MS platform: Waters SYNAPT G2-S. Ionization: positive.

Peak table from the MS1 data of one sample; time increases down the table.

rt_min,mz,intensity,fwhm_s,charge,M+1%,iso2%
3.22,773.2183,2.0e3,38,-,-,-
3.22,208.0651,1.7e3,77,-,-,-
3.22,744.0673,1.4e3,17,-,-,-
3.22,661.1302,1.4e3,46,-,-,-
3.22,768.3022,1.1e3,52,-,-,-
3.28,794.1849,4.3e3,17,-,-,-
3.28,751.1168,2.5e3,153,-,-,-
3.28,552.3975,2.5e3,38,-,-,-
3.28,634.1904,1.6e3,77,-,-,-
3.28,227.1799,1.4e3,38,-,-,-
3.36,550.3262,5.0e3,38,-,-,-
3.36,526.3254,3.9e3,33,-,-,-
3.36,778.2119,3.0e3,17,-,-,-
3.36,538.3826,2.7e3,30,-,-,-
3.36,550.3838,2.5e3,42,-,-,-
3.36,637.3919,1.3e3,33,-,-,-
3.36,665.1826,1.3e3,115,-,-,-
3.42,503.2510,3.7e3,30,-,-,-
3.42,548.3636,3.5e3,26,-,-,-
3.42,523.2183,3.3e3,21,-,-,-
3.42,708.1144,2.0e3,42,-,-,-
3.42,531.2434,1.9e3,30,-,-,-
3.42,302.1446,1.2e3,56,-,-,-
3.42,592.1512,1.1e3,80,-,-,-
3.51,548.3088,4.4e3,73,-,-,-
3.51,501.2347,3.3e3,35,-,-,-
3.51,444.3631,2.0e3,59,-,-,-
3.51,550.1527,1.7e3,101,-,-,-
3.51,512.1008,1.5e3,143,-,-,-
3.57,499.2196,5.5e3,72,1,35,-
3.57,483.2460,3.2e3,30,-,-,-
3.57,119.0351,2.9e3,17,-,-,-
3.57,508.3357,2.6e3,35,-,-,-
3.57,479.2654,1.7e3,64,-,-,-
3.57,124.9998,1.7e3,68,-,-,-
3.57,238.0779,1.1e3,72,-,-,-
3.63,497.3004,3.4e3,30,-,-,-
3.63,508.3723,2.4e3,38,-,-,-
3.63,450.2647,2.4e3,30,-,-,-
3.63,709.1250,1.7e3,182,-,-,-
